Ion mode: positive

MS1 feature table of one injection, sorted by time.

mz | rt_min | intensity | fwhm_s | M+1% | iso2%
182.991 | 9.65 | 2.4e1 | 6 | - | -
169.980 | 9.65 | 1.4e1 | 3 | - | -
102.093 | 9.66 | 1.5e1 | 6 | - | -
243.896 | 9.66 | 1.3e1 | 5 | - | -
154.993 | 9.67 | 2.9e1 | 3 | - | -
256.916 | 9.67 | 8.1e0 | 3 | - | -
139.989 | 9.68 | 3.4e1 | 11 | - | -
433.242 | 9.68 | 1.2e1 | 3 | - | -
117.937 | 9.68 | 6.9e0 | 3 | - | -
159.970 | 9.69 | 1.5e1 | 11 | - | -
111.521 | 9.70 | 2.1e1 | 3 | - | -
242.882 | 9.70 | 7.1e0 | 7 | - | -
204.963 | 9.71 | 6.1e0 | 4 | - | -
239.890 | 9.72 | 6.1e0 | 4 | - | -
241.887 | 9.72 | 2.4e1 | 8 | - | -
115.968 | 9.73 | 3.0e1 | 5 | - | -
110.523 | 9.73 | 8.8e0 | 6 | - | -
100.011 | 9.75 | 1.0e1 | 9 | - | -
114.972 | 9.78 | 1.2e1 | 5 | - | -
171.998 | 9.80 | 1.5e1 | 4 | - | -
169.981 | 9.81 | 1.7e1 | 4 | - | -
102.021 | 9.81 | 7.8e0 | 5 | - | -
140.966 | 9.82 | 7.2e0 | 4 | - | -
199.984 | 9.82 | 7.1e0 | 4 | - | -
143.962 | 9.84 | 3.0e1 | 23 | - | -
183.080 | 9.84 | 1.5e1 | 9 | - | -
101.012 | 9.84 | 8.1e0 | 4 | - | -
117.966 | 9.86 | 1.2e1 | 4 | - | -
111.988 | 9.87 | 2.0e1 | 5 | - | -
112.961 | 9.87 | 1.7e1 | 15 | - | -
110.019 | 9.88 | 4.5e1 | 34 | - | -
102.091 | 9.89 | 1.2e1 | 4 | - | -
169.981 | 9.89 | 1.8e1 | 7 | - | -
114.974 | 9.90 | 1.0e1 | 8 | - | -
243.886 | 9.90 | 7.1e0 | 4 | - | -
111.518 | 9.91 | 2.2e1 | 11 | - | -
110.522 | 9.91 | 7.1e0 | 10 | - | -
140.997 | 9.92 | 1.6e1 | 10 | - | -
159.963 | 9.92 | 1.2e1 | 5 | - | -
100.015 | 9.92 | 8.1e0 | 10 | - | -
171.992 | 9.94 | 1.0e1 | 8 | - | -
201.015 | 9.95 | 1.7e1 | 4 | - | -
159.973 | 9.96 | 1.8e1 | 5 | - | -
130.969 | 9.97 | 4.7e1 | 10 | - | -
241.892 | 9.98 | 2.6e1 | 7 | - | -
154.996 | 10.00 | 2.7e1 | 3 | - | -
115.964 | 10.00 | 2.4e1 | 8 | - | -
102.095 | 10.00 | 9.8e0 | 5 | - | -
112.516 | 10.03 | 1.3e1 | 6 | - | -
182.982 | 10.04 | 2.7e1 | 7 | - | -
102.089 | 10.04 | 1.1e1 | 5 | - | -
184.987 | 10.05 | 1.8e1 | 3 | - | -
140.999 | 10.05 | 1.5e1 | 6 | - | -
460.274 | 10.05 | 1.2e1 | 4 | - | -
128.954 | 10.06 | 4.9e1 | 12 | - | -
139.989 | 10.06 | 3.6e1 | 33 | - | -
236.937 | 10.06 | 6.1e0 | 8 | - | -
145.938 | 10.07 | 1.8e1 | 7 | - | -
171.997 | 10.07 | 1.1e1 | 5 | - | -
115.967 | 10.08 | 2.6e1 | 7 | - | -
258.887 | 10.08 | 1.6e1 | 4 | - | -
159.966 | 10.08 | 1.4e1 | 3 | - | -
137.989 | 10.09 | 9.1e0 | 4 | - | -
274.870 | 10.11 | 7.1e0 | 4 | - | -
149.955 | 10.11 | 8.1e0 | 5 | - | -
129.957 | 10.12 | 7.1e0 | 4 | - | -
201.009 | 10.13 | 1.9e1 | 3 | - | -
184.988 | 10.14 | 2.1e1 | 4 | - | -
113.015 | 10.14 | 1.7e1 | 16 | - | -
100.016 | 10.14 | 7.9e0 | 2 | - | -
112.516 | 10.15 | 1.4e1 | 8 | - | -
730.286 | 10.16 | 2.7e1 | 4 | - | -
415.214 | 10.16 | 1.2e1 | 4 | - | -
497.309 | 10.17 | 3.8e1 | 5 | - | -
699.376 | 10.17 | 2.5e1 | 5 | - | -
111.980 | 10.17 | 1.4e1 | 3 | - | -
367.151 | 10.18 | 2.9e1 | 5 | - | -
335.263 | 10.18 | 2.0e1 | 3 | - | -
112.955 | 10.20 | 1.4e1 | 3 | - | -
125.968 | 10.20 | 8.7e0 | 4 | - | -
147.968 | 10.20 | 7.2e0 | 5 | - | -
366.151 | 10.21 | 2.0e1 | 4 | - | -
142.970 | 10.21 | 1.1e1 | 5 | - | -
101.072 | 10.21 | 9.9e0 | 2 | - | -
111.522 | 10.22 | 2.7e1 | 19 | - | -
260.886 | 10.24 | 6.1e0 | 3 | - | -
117.961 | 10.25 | 1.4e1 | 3 | - | -
140.988 | 10.25 | 1.2e1 | 4 | - | -
111.985 | 10.26 | 2.7e1 | 9 | - | -
112.967 | 10.26 | 1.7e1 | 5 | - | -
201.009 | 10.26 | 1.7e1 | 6 | - | -
130.968 | 10.27 | 4.5e1 | 21 | - | -
115.968 | 10.27 | 2.4e1 | 14 | - | -
154.995 | 10.27 | 3.2e1 | 6 | - | -
241.890 | 10.27 | 3.1e1 | 13 | - | -
354.272 | 10.27 | 2.0e1 | 6 | - | -
700.369 | 10.27 | 1.1e1 | 6 | - | -
143.962 | 10.28 | 2.8e1 | 13 | - | -
159.969 | 10.28 | 1.5e1 | 7 | - | -
476.283 | 10.29 | 2.5e1 | 4 | - | -
243.886 | 10.29 | 1.0e1 | 5 | - | -
101.505 | 10.29 | 7.1e0 | 4 | - | -
694.404 | 10.30 | 3.4e1 | 12 | - | -
367.146 | 10.30 | 3.3e1 | 4 | - | -
145.955 | 10.30 | 1.5e1 | 6 | - | -
201.005 | 10.30 | 1.2e1 | 4 | - | -
571.239 | 10.30 | 1.0e1 | 5 | - | -
367.656 | 10.31 | 1.2e1 | 3 | - | -
101.012 | 10.31 | 7.9e0 | 4 | - | -
165.984 | 10.32 | 7.1e0 | 3 | - | -
497.308 | 10.32 | 3.5e1 | 5 | - | -
143.966 | 10.32 | 2.1e1 | 5 | - | -
368.150 | 10.32 | 1.7e1 | 10 | - | -
125.971 | 10.33 | 8.1e0 | 4 | - | -
182.981 | 10.34 | 3.0e1 | 7 | - | -
354.278 | 10.34 | 1.8e1 | 5 | - | -
176.964 | 10.35 | 8.1e0 | 5 | - | -
102.091 | 10.36 | 1.6e1 | 4 | - | -
142.967 | 10.36 | 1.2e1 | 6 | - | -
184.992 | 10.37 | 1.9e1 | 3 | - | -
695.408 | 10.37 | 1.6e1 | 5 | - | -
128.952 | 10.38 | 4.9e1 | 28 | - | -
101.011 | 10.38 | 8.1e0 | 4 | - | -
185.991 | 10.38 | 7.1e0 | 5 | - | -
112.516 | 10.38 | 1.6e1 | 4 | - | -
112.960 | 10.39 | 1.5e1 | 12 | - | -
261.220 | 10.40 | 2.0e1 | 3 | - | -
165.985 | 10.41 | 7.1e0 | 3 | - | -
285.115 | 10.41 | 7.1e0 | 4 | - | -
477.283 | 10.41 | 7.1e0 | 4 | - | -
201.010 | 10.43 | 1.7e1 | 2 | - | -
659.360 | 10.43 | 2.9e1 | 8 | 38 | -
130.010 | 10.43 | 1.1e1 | 8 | - | -
149.954 | 10.43 | 9.1e0 | 5 | - | -
145.933 | 10.43 | 8.3e0 | 4 | - | -
677.394 | 10.44 | 1.9e1 | 5 | - | -
515.332 | 10.44 | 1.4e1 | 3 | - | -
156.969 | 10.44 | 1.2e1 | 5 | - | -
185.990 | 10.44 | 9.1e0 | 4 | - | -
242.889 | 10.44 | 6.7e0 | 6 | - | -
731.292 | 10.45 | 4.2e1 | 9 | - | -
261.224 | 10.45 | 3.4e1 | 13 | 15 | -
520.280 | 10.45 | 2.0e1 | 9 | - | -
336.257 | 10.45 | 1.0e1 | 5 | - | -
366.152 | 10.46 | 2.1e1 | 10 | - | -
112.521 | 10.46 | 1.4e1 | 4 | - | -
706.322 | 10.46 | 1.1e1 | 5 | - | -
140.956 | 10.46 | 9.1e0 | 6 | - | -
497.315 | 10.47 | 5.0e1 | 7 | - | -
367.151 | 10.47 | 4.6e1 | 11 | - | -
695.410 | 10.47 | 2.7e1 | 5 | - | -
732.307 | 10.47 | 1.3e1 | 6 | - | -
571.267 | 10.48 | 1.0e1 | 4 | - | -
715.340 | 10.49 | 1.1e1 | 3 | - | -
678.376 | 10.49 | 1.0e1 | 3 | - | -
700.358 | 10.49 | 2.2e1 | 6 | - | -
182.991 | 10.49 | 2.1e1 | 6 | - | -
186.961 | 10.50 | 5.0e1 | 14 | - | -
102.093 | 10.50 | 1.6e1 | 7 | - | -
101.074 | 10.50 | 8.1e0 | 6 | - | -
660.371 | 10.50 | 7.1e0 | 3 | - | -
110.522 | 10.51 | 8.8e0 | 11 | - | -
125.977 | 10.52 | 6.1e0 | 7 | - | -
139.987 | 10.53 | 4.5e1 | 9 | - | -
115.966 | 10.54 | 3.2e1 | 7 | - | -
213.890 | 10.54 | 7.3e0 | 6 | - | -
730.286 | 10.54 | 5.0e1 | 9 | - | -
110.020 | 10.54 | 4.5e1 | 30 | - | -
154.996 | 10.54 | 2.0e1 | 3 | - | -
140.999 | 10.54 | 1.5e1 | 2 | - | -
731.303 | 10.55 | 3.2e1 | 7 | - | -
114.972 | 10.55 | 9.1e0 | 5 | - | -
102.027 | 10.55 | 7.1e0 | 5 | - | -
147.967 | 10.56 | 8.1e0 | 4 | - | -
335.259 | 10.57 | 3.0e1 | 7 | - | -
171.994 | 10.58 | 8.1e0 | 10 | - | -
139.991 | 10.60 | 3.2e1 | 10 | - | -
157.999 | 10.60 | 1.2e1 | 4 | - | -
137.991 | 10.60 | 8.1e0 | 4 | - | -
154.983 | 10.60 | 1.7e1 | 4 | - | -
109.025 | 10.60 | 6.1e0 | 5 | - | -
184.989 | 10.62 | 3.5e1 | 7 | - | -
241.885 | 10.62 | 2.2e1 | 3 | - | -
367.146 | 10.62 | 2.0e1 | 10 | - | -
701.344 | 10.62 | 7.1e0 | 5 | - | -
113.017 | 10.63 | 2.2e1 | 8 | - | -
112.963 | 10.63 | 1.7e1 | 5 | - | -
169.977 | 10.63 | 1.3e1 | 9 | - | -
186.959 | 10.64 | 4.4e1 | 3 | - | -
130.970 | 10.64 | 3.9e1 | 15 | - | -
100.012 | 10.64 | 1.0e1 | 6 | - | -
140.998 | 10.65 | 1.7e1 | 5 | - | -
171.989 | 10.65 | 7.1e0 | 4 | - | -
695.412 | 10.65 | 1.7e1 | 6 | - | -
153.983 | 10.65 | 1.2e1 | 8 | - | -
110.522 | 10.65 | 8.1e0 | 4 | - | -
730.297 | 10.68 | 3.7e1 | 4 | - | -
143.958 | 10.68 | 1.8e1 | 5 | - | -
142.959 | 10.68 | 8.1e0 | 4 | - | -
115.965 | 10.70 | 2.5e1 | 11 | - | -
